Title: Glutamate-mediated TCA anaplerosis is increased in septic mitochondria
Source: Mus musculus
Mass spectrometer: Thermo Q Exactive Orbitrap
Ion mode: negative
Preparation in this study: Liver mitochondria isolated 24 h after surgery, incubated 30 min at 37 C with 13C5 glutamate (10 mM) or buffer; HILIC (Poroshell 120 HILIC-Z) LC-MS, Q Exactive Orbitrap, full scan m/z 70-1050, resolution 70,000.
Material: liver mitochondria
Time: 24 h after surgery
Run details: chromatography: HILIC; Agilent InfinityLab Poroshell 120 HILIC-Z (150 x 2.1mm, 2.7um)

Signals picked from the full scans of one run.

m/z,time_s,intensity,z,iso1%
227.091,962,2.4e6,-,-
309.094,962,3.1e5,1,11
175.098,963,3.7e6,-,-
286.240,968,2.9e6,-,-
176.101,968,3.0e5,-,-
82.454,968,2.8e5,-,-
119.035,968,2.4e5,-,-
82.455,971,3.4e5,-,-
764.049,971,1.4e6,1,24
753.058,971,7.3e5,2,52
620.021,971,6.6e5,1,15
426.023,973,3.2e6,-,-
606.028,973,2.0e5,-,-
846.050,973,1.9e5,-,-
286.240,974,3.3e6,-,-
175.098,974,2.5e6,-,-
261.056,974,3.6e5,1,10
119.035,974,2.6e5,-,-
143.035,975,2.1e5,-,-
427.027,977,3.5e5,-,-
191.020,977,1.3e6,-,-
175.098,979,1.4e6,-,-
227.091,980,2.6e6,1,11
448.006,980,7.4e5,1,11
309.094,981,3.1e5,1,13
73.030,981,8.9e5,1,3
191.020,982,3.7e6,-,-
173.009,982,5.0e5,-,-
530.009,982,2.6e5,1,20
129.020,984,3.1e5,-,-
103.040,986,5.0e6,-,-
111.009,986,6.7e5,1,6
138.020,986,3.0e5,-,-
143.035,986,2.3e5,-,-
295.006,986,2.1e5,-,-
213.002,987,2.1e5,-,-
327.136,990,8.0e5,1,21
243.136,990,2.0e5,-,-
246.018,991,5.5e5,1,11
320.052,994,1.1e6,1,10
298.070,995,4.1e6,1,10
402.056,996,2.0e5,1,17
214.182,997,2.6e6,-,-
119.035,997,2.2e5,-,-
286.240,997,4.6e6,1,17
103.040,997,4.6e6,-,-
368.243,998,3.2e5,-,-
564.053,998,2.4e5,1,15
542.071,999,7.1e5,1,17
157.087,999,4.6e5,-,-
572.082,1003,2.2e5,-,-
119.035,1003,2.5e5,-,-
103.040,1004,4.7e6,-,-
145.087,1004,3.0e6,-,-
127.015,1004,1.2e6,-,-
103.040,1012,4.4e6,-,-
103.040,1014,4.3e6,-,-
159.103,1014,3.5e6,-,-
119.035,1014,2.5e5,-,-
103.040,1017,4.5e6,-,-
159.103,1017,3.9e6,-,-
146.025,1021,5.7e5,-,-
121.030,1021,2.2e6,1,7
111.082,1022,1.0e6,1,7
87.045,1022,4.6e6,-,-
237.075,1023,2.1e5,1,13
111.082,1024,1.1e6,1,7
155.072,1024,4.5e5,1,9
145.087,1026,2.4e6,-,-
127.015,1026,1.2e6,-,-
172.098,1026,8.8e5,1,10
119.035,1026,2.3e5,-,-
127.077,1027,3.2e5,1,8
103.040,1040,4.1e6,-,-
110.976,1040,1.3e6,-,-
119.035,1040,2.4e5,-,-
103.040,1043,4.3e6,-,-
142.124,1048,6.1e5,-,-
325.175,1049,2.2e5,1,16
243.172,1050,3.8e6,1,14
440.164,1054,2.4e5,1,20
404.187,1054,2.1e5,1,22
103.040,1057,3.6e6,-,-
159.099,1058,2.2e5,-,-
119.035,1061,2.2e5,-,-
288.182,1063,2.7e5,-,-
146.025,1067,5.7e5,-,-
115.921,1068,5.1e5,-,-
323.110,1069,1.1e6,1,14
285.133,1069,3.3e5,1,14
119.035,1069,2.0e5,-,-
423.199,1070,5.0e5,1,21
341.195,1071,2.9e6,1,18
94.030,1071,9.3e5,-,-
103.040,1075,3.3e6,-,-
119.035,1076,2.1e5,-,-
145.087,1079,1.4e6,-,-
115.921,1079,6.2e5,-,-
119.035,1079,2.3e5,-,-
103.040,1082,3.2e6,-,-
